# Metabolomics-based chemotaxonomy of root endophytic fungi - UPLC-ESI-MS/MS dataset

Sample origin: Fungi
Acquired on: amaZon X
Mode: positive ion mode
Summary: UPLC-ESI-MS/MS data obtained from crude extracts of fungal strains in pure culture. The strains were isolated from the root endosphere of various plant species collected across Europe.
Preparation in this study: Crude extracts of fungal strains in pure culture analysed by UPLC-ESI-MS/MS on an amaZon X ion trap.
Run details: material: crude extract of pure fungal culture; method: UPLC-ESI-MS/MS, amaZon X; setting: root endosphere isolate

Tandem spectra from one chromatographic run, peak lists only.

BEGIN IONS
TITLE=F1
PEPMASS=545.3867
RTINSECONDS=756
249.0433 39
249.8700 29
250.0872 41
254.2718 33
319.1827 100
349.1007 61
354.0241 25
383.3210 53
385.1989 40
417.2889 32
427.2406 39
444.3967 29
451.4044 24
463.2173 51
479.3981 21
484.3657 22
486.9283 24
489.1018 33
501.2954 34
510.3178 38
511.0190 38
514.7408 29
522.5149 25
526.3573 83
527.3090 77
528.3324 53
529.0497 21
529.2876 88
END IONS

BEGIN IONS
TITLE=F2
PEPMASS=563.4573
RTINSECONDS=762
247.1908 11
248.1884 2
261.0582 3
265.1617 11
266.1427 3
283.1436 3
339.2686 39
340.2596 8
350.2059 3
356.8828 2
357.2439 19
358.1728 3
376.8660 3
383.6884 14
384.2025 7
384.7173 4
385.2234 100
385.7168 40
386.2136 24
386.6833 10
395.1408 4
410.1000 3
411.1556 9
413.1822 48
414.1551 12
415.1826 21
416.1588 3
419.2804 2
END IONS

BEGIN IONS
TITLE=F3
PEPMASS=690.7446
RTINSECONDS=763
218.0453 13
336.1620 89
350.1620 100
351.1080 26
368.1538 12
391.1925 12
410.1533 36
411.2305 28
427.2954 14
463.2236 41
477.2144 14
531.3854 24
535.0541 15
545.3937 17
549.4429 15
563.2465 82
571.3495 42
572.3987 13
577.3335 53
615.4603 12
645.3975 15
653.3054 14
655.1895 16
662.4471 19
671.3940 22
672.2307 15
673.3529 21
674.2166 16
END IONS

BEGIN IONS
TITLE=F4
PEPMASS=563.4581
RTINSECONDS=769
195.0230 56
225.1801 18
279.2439 46
307.2580 21
308.2115 28
320.2128 14
336.3549 13
337.1185 14
338.1141 22
339.1800 12
389.2889 14
419.2370 46
433.1511 19
435.2867 26
489.2629 13
499.2020 14
503.0937 18
505.2976 18
517.2816 19
519.4039 25
527.3301 29
543.3490 30
544.4252 48
545.3297 40
546.4282 68
547.3726 22
554.3279 19
561.2780 100
END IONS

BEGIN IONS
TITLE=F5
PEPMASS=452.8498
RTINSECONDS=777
172.2094 5
184.2391 5
310.3804 10
312.3428 100
313.3425 22
314.2661 2
END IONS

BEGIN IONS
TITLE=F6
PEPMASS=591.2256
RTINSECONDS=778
255.1155 7
275.0898 9
373.0531 14
377.3273 15
391.1635 12
393.2499 10
411.2998 100
412.3435 24
427.2030 10
429.3142 26
431.2761 7
441.3120 16
447.3130 7
461.2383 11
462.2805 10
483.3353 7
529.4227 9
544.3086 7
553.3910 54
554.0151 12
554.3257 41
568.6176 7
572.3700 17
573.2860 48
574.0029 10
574.2637 30
580.7723 9
589.3557 97
END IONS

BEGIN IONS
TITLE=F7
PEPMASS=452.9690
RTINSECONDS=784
269.1021 6
281.0527 7
295.1103 25
309.1497 98
310.2088 8
311.1635 10
312.3416 58
313.3193 14
323.1437 7
325.1195 61
410.2342 16
410.8337 13
411.1870 100
413.2097 74
430.8413 12
431.3332 9
431.8329 17
432.4466 30
432.7904 11
433.2540 25
433.6531 19
433.9572 8
434.6831 14
435.3214 22
436.4994 9
449.9694 14
450.4157 10
451.3465 14
END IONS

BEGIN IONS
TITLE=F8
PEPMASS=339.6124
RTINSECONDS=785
111.1373 2
123.1321 3
143.0530 2
153.0951 3
163.0882 2
171.1360 3
177.1439 2
181.1720 3
185.1901 4
186.1726 4
195.1784 5
199.1516 5
205.1048 4
209.1501 5
213.1722 9
219.0058 3
223.2339 4
227.1745 7
237.1376 3
241.1509 7
251.2321 2
255.2360 6
269.1802 8
283.2059 9
303.2683 32
304.3316 11
321.2999 100
322.3102 27
END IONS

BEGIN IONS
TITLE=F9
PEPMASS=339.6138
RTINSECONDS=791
134.9924 6
155.0939 26
163.1782 7
166.0658 5
167.0208 5
171.0497 8
181.0773 7
185.1342 13
186.2187 16
195.0558 7
199.0897 6
200.2027 13
213.1855 7
237.1786 7
238.2093 6
238.9711 8
251.0781 7
255.1512 10
265.1946 5
279.0961 6
294.9149 5
296.3612 8
303.2857 34
307.0143 7
320.3139 6
321.2604 100
322.2502 14
335.2941 8
END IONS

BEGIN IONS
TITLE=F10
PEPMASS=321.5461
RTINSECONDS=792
107.0883 11
111.1077 8
121.1474 6
123.0984 6
125.1579 11
135.1426 5
149.0706 7
163.0981 10
177.1647 16
179.1756 16
191.0577 10
205.1280 13
210.0453 9
222.9946 9
247.2822 6
275.2717 5
303.2560 100
304.2592 10
310.7407 6
END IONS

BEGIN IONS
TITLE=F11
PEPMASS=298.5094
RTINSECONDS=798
102.1156 64
106.0215 35
111.1323 40
120.9903 15
137.0841 23
169.0845 19
171.0842 53
173.0839 67
180.0217 30
182.9939 69
185.0837 17
186.0219 49
212.8968 14
215.1154 33
234.2716 49
239.0532 40
251.0563 25
253.0739 55
254.3031 20
256.3223 63
264.0551 100
278.1470 29
279.1181 94
280.0219 66
282.1161 34
291.0534 46
END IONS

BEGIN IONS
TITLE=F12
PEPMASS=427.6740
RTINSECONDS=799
146.8106 4
238.9995 4
240.2405 4
285.1161 6
301.1188 8
309.2223 24
310.2505 5
311.3132 4
313.2214 8
315.1075 6
317.0833 7
325.2531 6
341.1336 4
353.1973 9
358.0157 4
367.3125 4
369.1001 7
372.1272 5
381.3194 5
382.2029 6
391.2160 6
399.3437 4
408.2715 19
409.0984 100
409.3112 9
410.2209 40
411.1411 9
411.4131 8
END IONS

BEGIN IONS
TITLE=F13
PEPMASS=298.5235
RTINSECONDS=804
113.1467 8
134.0520 13
135.0529 21
146.1158 39
148.1157 33
165.1138 5
169.1154 16
171.1157 9
173.1113 34
179.9277 10
183.1516 12
194.0823 7
204.1145 3
209.9594 9
211.1525 25
215.1764 8
230.9266 5
240.0502 19
256.1174 5
257.1471 18
270.1779 43
275.9590 10
279.2360 100
280.0500 3
280.2412 31
281.2408 9
END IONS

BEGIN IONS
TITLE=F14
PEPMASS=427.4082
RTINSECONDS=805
126.8974 9
146.9964 13
173.0544 14
177.1555 9
215.0284 11
255.1027 9
267.1030 18
270.1614 9
282.3011 12
283.2784 12
285.1543 26
301.1823 32
309.2869 72
313.1265 11
324.2328 12
327.1275 13
339.2715 13
357.1629 9
369.2287 19
375.0805 12
381.2130 19
383.3090 16
385.0447 13
391.2170 22
407.3846 15
408.3062 29
409.2552 100
410.2157 26
END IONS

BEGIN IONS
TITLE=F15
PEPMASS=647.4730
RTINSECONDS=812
235.0645 4
273.0222 3
291.0665 6
329.1984 7
335.2375 3
347.0873 2
385.2477 11
403.2819 3
435.3088 2
441.2129 21
442.3013 5
443.3150 3
527.3573 100
528.3492 25
529.3750 4
543.3879 4
544.3533 2
567.3284 12
568.3811 4
591.3448 20
592.3005 4
593.3555 5
601.2977 4
611.2415 3
629.3042 5
630.3054 2
631.3624 3
645.2755 3
END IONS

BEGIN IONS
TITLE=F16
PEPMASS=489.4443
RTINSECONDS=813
234.1286 11
264.0930 10
270.3107 8
277.0726 9
283.0451 16
305.1584 12
319.1410 16
335.2413 10
339.1685 9
375.1458 36
376.2889 17
377.1485 38
377.2989 13
378.2117 21
388.1781 9
401.2783 8
423.3921 9
439.4380 13
443.3534 11
443.9828 10
444.3356 17
445.2814 8
447.4066 10
449.1187 16
455.2245 11
471.2681 38
472.4072 9
487.3083 100
END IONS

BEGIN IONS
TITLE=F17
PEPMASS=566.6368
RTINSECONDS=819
254.1443 4
255.1514 2
341.3009 74
342.3004 14
385.7357 6
386.2499 3
386.7413 3
387.2344 100
387.7387 50
388.2132 33
388.6972 21
389.2247 5
414.8583 3
415.1954 4
417.2352 6
433.1908 2
436.3231 2
489.1941 2
507.2447 7
508.1922 4
509.2782 4
511.3321 2
548.3667 2
END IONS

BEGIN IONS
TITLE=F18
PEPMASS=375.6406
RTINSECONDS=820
105.0531 3
109.0918 3
157.0932 10
179.0679 6
194.9589 4
207.0378 7
209.1248 14
211.0671 4
221.0856 4
222.2029 6
223.1017 18
234.0852 5
235.0849 9
236.0052 4
237.1083 6
248.2126 3
249.1423 100
250.1017 25
251.1247 79
252.1324 7
277.1376 16
278.1960 4
290.9974 4
291.2388 6
293.1933 4
304.1587 3
305.1929 5
341.3033 5
END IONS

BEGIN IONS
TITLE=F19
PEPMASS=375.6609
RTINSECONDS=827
147.0270 7
157.0806 18
159.1141 6
185.0487 6
195.0473 18
197.1768 9
209.0729 13
210.1063 5
211.0659 12
221.1634 6
223.1279 25
225.0621 10
225.2595 5
235.0791 19
236.1569 7
249.1155 100
250.1535 33
251.1412 86
252.1455 15
255.1910 7
263.2171 6
277.1169 16
291.1669 17
305.1819 7
306.2108 5
315.1751 8
333.1492 6
358.2297 5
END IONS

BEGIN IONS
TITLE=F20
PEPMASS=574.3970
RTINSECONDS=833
259.2305 13
260.2265 3
263.2239 4
264.1400 2
276.2426 14
277.2869 7
280.2714 24
281.2728 6
295.2784 3
336.3114 2
376.2922 8
394.3947 11
510.4917 4
526.5447 3
527.4583 4
535.3835 2
538.5012 53
539.5150 20
555.4757 4
556.4576 100
557.4525 36
END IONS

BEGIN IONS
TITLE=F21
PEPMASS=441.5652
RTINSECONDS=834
133.0964 17
145.1051 33
156.1783 20
163.0740 34
173.0659 27
187.1622 15
189.0728 35
215.1813 27
233.2107 57
235.2000 39
241.1635 20
247.1151 22
270.1658 19
271.2255 20
285.1629 32
287.2444 21
288.3283 17
297.1985 36
299.2270 19
339.2936 16
363.1814 15
369.2589 15
382.2645 22
385.1904 17
405.3034 33
406.3200 21
421.8067 14
423.3653 100
END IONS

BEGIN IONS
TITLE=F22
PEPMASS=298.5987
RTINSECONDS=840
112.8675 8
119.0214 50
155.0213 32
161.0786 5
176.9900 17
183.0826 8
185.1600 34
191.1452 12
212.2408 16
213.1155 38
219.2094 72
226.9890 24
242.9597 63
251.0793 8
254.2193 56
256.0275 100
261.0529 36
261.2866 11
271.2045 31
279.2405 56
280.2719 43
282.3490 45
END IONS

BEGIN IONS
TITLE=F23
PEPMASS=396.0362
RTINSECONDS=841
159.0960 8
201.1786 5
213.1611 5
227.1200 6
237.1443 5
241.1247 11
251.1796 24
252.2155 5
253.1564 5
255.1487 5
265.1958 7
269.1800 30
270.1901 11
271.2313 10
283.1486 11
293.1439 36
294.2673 8
297.2189 7
307.2227 20
308.2027 7
311.2151 97
312.2388 20
313.2359 6
325.1858 21
335.2278 6
337.2881 10
377.2874 100
378.2767 15
END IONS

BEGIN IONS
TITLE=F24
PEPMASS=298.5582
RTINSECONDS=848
105.1157 17
113.1369 12
137.1423 9
153.0533 28
158.0482 6
214.2719 31
219.0204 20
223.2407 27
240.2712 28
245.1454 19
252.0845 24
253.0219 69
255.2066 14
261.1154 35
270.8340 8
279.2260 39
279.9559 100
281.1641 94
288.7095 27
290.1658 34
END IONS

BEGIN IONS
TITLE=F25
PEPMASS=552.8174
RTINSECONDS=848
282.2678 6
283.3298 4
296.2552 100
297.2497 21
300.2672 21
301.3326 4
477.3447 11
478.2939 3
479.3456 3
491.2040 2
534.3253 3
534.6246 6
535.5096 3
END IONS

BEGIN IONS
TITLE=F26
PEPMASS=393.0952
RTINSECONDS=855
113.1075 18
148.9666 100
150.0418 18
167.0662 25
201.0842 3
259.7926 9
260.2502 11
260.8931 9
261.0055 2
261.7071 11
265.1476 2
267.3040 4
278.7484 19
279.0247 62
279.9669 6
280.1293 3
281.1743 12
293.0532 3
300.2094 2
309.1469 3
335.1473 4
376.1784 2
END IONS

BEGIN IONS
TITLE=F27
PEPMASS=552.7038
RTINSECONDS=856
282.1863 8
296.2704 100
297.3206 25
298.3372 13
300.2671 9
301.2959 5
342.8671 5
385.1811 9
406.2723 6
407.1530 5
425.0966 7
435.2654 8
465.2578 7
473.2336 8
477.3486 22
479.3038 5
505.2346 5
507.2774 11
513.3096 5
515.2546 14
517.4341 5
533.3094 17
534.2867 7
534.4895 8
535.1788 43
535.5100 8
536.2833 13
542.2745 7
END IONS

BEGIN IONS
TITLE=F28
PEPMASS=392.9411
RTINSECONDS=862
113.1063 13
148.9987 100
150.0407 12
167.0074 31
195.0580 2
211.1328 3
237.0880 3
250.2949 3
251.1146 4
253.0549 5
260.3000 13
260.7086 11
261.0070 6
267.1351 4
268.1304 14
277.0336 4
277.9119 4
279.0470 53
279.8852 6
280.1264 3
281.1201 21
291.1634 3
333.1876 3
335.2150 3
348.1908 4
363.2480 3
373.2558 5
375.2704 5
END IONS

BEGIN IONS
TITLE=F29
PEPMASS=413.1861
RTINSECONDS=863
145.0529 5
170.9884 8
189.0442 8
215.0622 6
217.1897 5
267.1206 7
269.0519 6
290.1780 5
295.1433 5
301.0889 100
302.0773 10
305.3057 5
311.2602 9
313.2390 6
324.2253 5
347.7720 7
353.1779 6
354.1636 5
355.2600 6
366.3641 6
367.4227 5
370.2364 6
378.2516 5
393.2818 56
394.2293 17
395.2442 12
396.3823 10
397.2567 5
END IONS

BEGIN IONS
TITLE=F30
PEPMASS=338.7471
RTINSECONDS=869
121.0676 5
123.0878 7
125.1460 5
135.1012 17
142.1351 4
149.1237 12
151.0687 6
163.1519 11
184.1825 7
191.1759 5
205.1515 6
207.1768 5
209.0575 4
219.1938 6
233.1426 8
239.0140 4
240.1827 5
254.2688 8
268.1464 7
282.2431 7
293.1938 7
296.2094 4
303.2906 95
304.2949 17
320.2194 4
321.2743 100
322.3605 9
327.0535 5
END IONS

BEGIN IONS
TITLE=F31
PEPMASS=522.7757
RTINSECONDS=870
151.0629 31
152.0879 5
195.0352 7
250.0535 8
270.2632 63
271.2902 12
275.1802 8
298.3159 100
299.3343 17
315.1865 6
334.2643 5
335.1664 6
351.2086 7
352.3177 6
359.2162 6
361.3716 6
395.2435 9
409.2492 5
434.3402 6
461.3140 5
475.3191 5
477.0841 9
477.4259 7
491.4254 6
499.6538 5
503.2808 5
505.2727 5
506.3039 10
END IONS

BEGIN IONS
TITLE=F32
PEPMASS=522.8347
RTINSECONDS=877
151.1969 11
177.1058 9
230.0769 8
239.0886 17
255.0801 16
270.2838 43
271.1436 8
283.1187 14
296.3106 19
297.1219 34
298.3521 100
352.2852 8
365.0435 8
367.2136 11
379.3383 17
396.2418 9
407.1609 13
421.2378 10
423.2737 9
462.3116 11
463.3413 8
464.2604 9
465.3094 59
477.3324 28
478.2033 8
479.4596 12
503.3577 19
505.4103 30
END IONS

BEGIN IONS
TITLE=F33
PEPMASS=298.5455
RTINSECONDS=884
183.1139 22
187.1765 16
196.8356 100
251.0533 41
263.9283 61
269.2398 50
280.2088 36
END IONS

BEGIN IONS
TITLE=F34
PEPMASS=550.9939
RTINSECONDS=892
271.0736 2
283.1083 6
294.0904 2
296.3278 3
297.2186 2
298.3408 100
299.3596 20
322.0861 4
343.1156 3
379.1606 3
385.4287 3
393.0830 5
403.2822 3
407.2561 2
419.2429 3
434.2721 3
461.3519 8
462.1828 3
465.1483 4
481.1894 3
489.3481 6
504.8345 2
505.3386 5
507.2326 3
531.9535 3
533.4144 9
534.3241 5
535.3599 53
END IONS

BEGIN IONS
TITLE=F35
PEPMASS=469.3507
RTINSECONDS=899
172.0836 17
177.1549 14
181.1141 20
191.1573 14
197.1171 16
231.1563 13
270.0944 21
283.0964 39
299.1309 16
310.3413 16
313.1119 15
323.2250 15
327.2229 18
335.1477 17
339.1548 14
342.1558 13
369.2054 19
370.0467 25
393.1203 15
408.3199 16
410.3844 18
413.1782 36
422.3127 41
427.0714 14
449.2810 32
450.3145 36
451.3075 100
452.1231 47
END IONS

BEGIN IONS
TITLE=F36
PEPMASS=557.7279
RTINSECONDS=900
261.2316 19
283.2227 43
298.3337 21
299.3503 25
300.2449 17
301.1903 22
309.1656 17
371.1480 79
372.2451 17
397.4032 15
411.2745 18
431.2071 17
495.2009 16
495.4110 15
498.1794 16
513.2877 21
520.4817 15
521.3634 26
523.3566 20
537.4220 23
538.1467 24
538.4161 39
539.3601 100
540.4841 43
541.4973 19
552.7000 26
553.2825 16
555.2312 22
END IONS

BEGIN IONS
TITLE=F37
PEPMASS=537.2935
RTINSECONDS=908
197.0845 18
226.9736 30
253.0597 14
255.1355 100
261.0918 11
265.0850 11
281.0878 11
287.0873 10
364.0661 16
377.1427 18
401.3257 26
405.2310 15
421.2384 10
425.2322 18
463.3104 15
465.1551 15
476.3792 15
477.3538 19
479.2559 28
491.0616 22
491.2913 39
492.3461 26
493.2606 13
497.1808 27
517.4598 12
518.3742 15
520.2414 17
535.2963 11
END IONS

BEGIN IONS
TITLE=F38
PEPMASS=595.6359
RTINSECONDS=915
239.1800 3
255.0974 29
271.1342 19
272.1555 2
307.0845 3
311.2643 4
313.1694 100
314.1002 10
317.1402 4
363.1158 3
422.2045 3
458.3033 2
509.2783 8
510.1090 3
525.3286 2
529.2306 3
551.2723 2
577.3965 3
578.2254 3
END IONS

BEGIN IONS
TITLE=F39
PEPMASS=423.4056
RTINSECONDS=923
147.0526 6
163.1484 6
165.1412 8
177.1710 9
195.0764 46
200.0195 38
225.2562 6
239.1012 13
242.8574 5
291.0851 5
295.2007 7
321.1198 18
322.0996 11
329.2961 7
363.2418 5
365.2090 9
371.2378 13
372.3518 5
373.2836 5
374.3470 6
375.1945 5
377.2570 100
378.3137 18
404.2803 11
405.2321 14
406.2290 7
407.1031 8
421.2444 5
END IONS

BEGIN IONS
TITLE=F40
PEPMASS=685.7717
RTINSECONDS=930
188.9900 24
284.8983 20
331.2093 21
417.9918 23
429.0422 40
456.1781 29
473.2971 38
487.8032 54
515.3302 24
601.4908 20
611.3829 34
611.9938 25
614.7095 68
615.4175 27
616.2400 22
640.3348 40
665.2314 22
669.1154 23
669.3057 56
670.5533 33
675.3044 21
676.1780 49
677.3517 64
679.3184 56
680.2892 26
680.4495 22
681.3851 22
683.3495 100
END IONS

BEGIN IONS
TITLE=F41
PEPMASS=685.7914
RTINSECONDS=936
271.0801 5
301.2098 36
338.1469 22
396.3859 3
429.3954 8
431.0841 25
454.7076 5
546.2405 86
557.2408 17
571.3032 40
585.2411 21
598.1469 22
599.3029 44
602.3342 44
604.3032 48
612.4268 8
615.5845 15
616.6496 27
617.0252 25
617.5526 13
629.2094 54
640.2279 12
646.3966 15
667.9595 24
668.6146 12
683.3274 100
END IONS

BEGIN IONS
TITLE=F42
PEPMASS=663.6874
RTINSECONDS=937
495.2489 27
496.2735 20
497.2448 4
551.2784 86
552.2631 38
553.2492 3
606.8225 2
607.3058 100
607.6600 3
608.2886 29
609.2993 3
END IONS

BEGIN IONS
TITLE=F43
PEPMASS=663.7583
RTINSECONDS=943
336.1924 3
481.2386 3
495.2458 30
496.2608 16
497.2956 6
543.3348 3
551.3090 92
551.7495 3
552.2770 43
553.1267 4
603.2999 2
607.3533 100
607.7604 2
608.2967 27
609.2264 6
END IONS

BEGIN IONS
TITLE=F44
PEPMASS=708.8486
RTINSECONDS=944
551.2700 3
552.2544 3
607.3341 30
608.3381 13
609.2853 6
663.3928 100
664.3660 37
665.2048 4
END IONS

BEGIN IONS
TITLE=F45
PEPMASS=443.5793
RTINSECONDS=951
151.1445 13
245.1487 19
247.0029 13
261.1678 75
263.1207 15
271.0683 21
308.1583 15
311.2917 35
337.1785 16
357.0846 15
375.1136 14
376.1747 16
383.3452 32
385.2372 100
387.2284 16
397.1809 27
398.3267 27
399.2018 89
404.4279 14
414.1782 20
424.0124 15
424.2892 59
424.9418 20
425.2722 25
426.2829 37
426.8755 17
427.1748 40
441.3506 17
END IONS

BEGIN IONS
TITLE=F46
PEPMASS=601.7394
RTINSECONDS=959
247.1184 3
349.1821 100
350.1533 19
417.2015 2
459.2924 14
460.3837 5
462.4281 2
471.3775 3
489.3899 3
518.3655 2
532.2465 4
545.4578 7
546.3313 4
565.0547 3
567.7726 2
599.3967 17
END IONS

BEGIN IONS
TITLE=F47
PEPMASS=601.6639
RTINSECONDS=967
217.1640 7
268.2994 4
303.2423 5
306.1426 6
317.2400 7
319.1699 17
320.2198 9
349.1587 100
350.2013 13
371.1836 8
378.3007 4
385.2854 6
412.1782 6
414.9064 6
415.2248 19
433.2463 5
459.2379 13
460.3300 5
463.2277 5
471.5554 5
489.2466 4
525.2718 5
532.3339 5
545.1958 11
583.3093 10
584.2538 14
585.3204 5
599.4133 14
END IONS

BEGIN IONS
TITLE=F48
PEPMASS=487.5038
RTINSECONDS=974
185.0909 17
203.0119 21
245.0331 13
264.1617 58
270.2998 14
304.1478 15
305.0892 95
315.2038 20
411.3446 15
413.1863 15
416.3389 18
427.2744 23
429.3100 100
430.2366 30
431.2836 15
433.2752 16
441.2352 37
442.2013 16
445.1994 25
464.6746 15
467.2206 15
468.2459 14
468.4843 14
469.0322 17
469.3994 48
470.3002 20
471.2763 23
485.2510 74
END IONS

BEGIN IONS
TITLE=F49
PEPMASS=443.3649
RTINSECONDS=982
128.1157 16
201.0739 21
229.1323 11
238.8187 14
245.0512 12
261.0721 100
271.1960 24
275.8631 15
301.1427 14
309.2397 15
311.1815 26
315.0907 39
357.1635 14
373.0826 12
374.8826 13
383.2371 21
385.2349 51
387.1877 15
397.1483 26
398.3029 23
399.2699 25
403.4371 14
409.3573 13
424.3110 34
425.1962 17
426.2508 16
427.1801 25
441.3463 46
END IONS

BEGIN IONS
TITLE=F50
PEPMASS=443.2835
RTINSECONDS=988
160.1781 17
189.0837 27
196.8047 19
198.2085 18
211.1063 30
245.0000 17
247.1541 17
251.9595 28
261.0242 100
261.1292 17
262.0219 21
271.0504 22
274.9938 30
283.1972 22
297.2718 17
311.3591 49
315.1345 46
327.2271 23
345.2834 21
385.3121 55
398.8741 20
399.2112 68
416.2718 27
423.3439 25
425.2751 26
427.2108 64
441.2976 53
441.7480 16
END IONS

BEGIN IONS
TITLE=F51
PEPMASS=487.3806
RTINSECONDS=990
170.0465 17
177.0407 19
199.0530 18
260.9897 18
264.1392 30
275.3224 20
305.1044 100
315.0961 38
321.3630 17
329.3511 27
331.2231 17
357.2278 16
359.3931 16
371.2708 17
376.1244 17
399.1845 19
403.2642 18
427.3690 24
429.2021 32
440.2606 46
441.2696 31
443.2095 48
467.2066 30
468.9329 20
469.1909 49
470.3345 40
471.2684 60
485.3335 92
END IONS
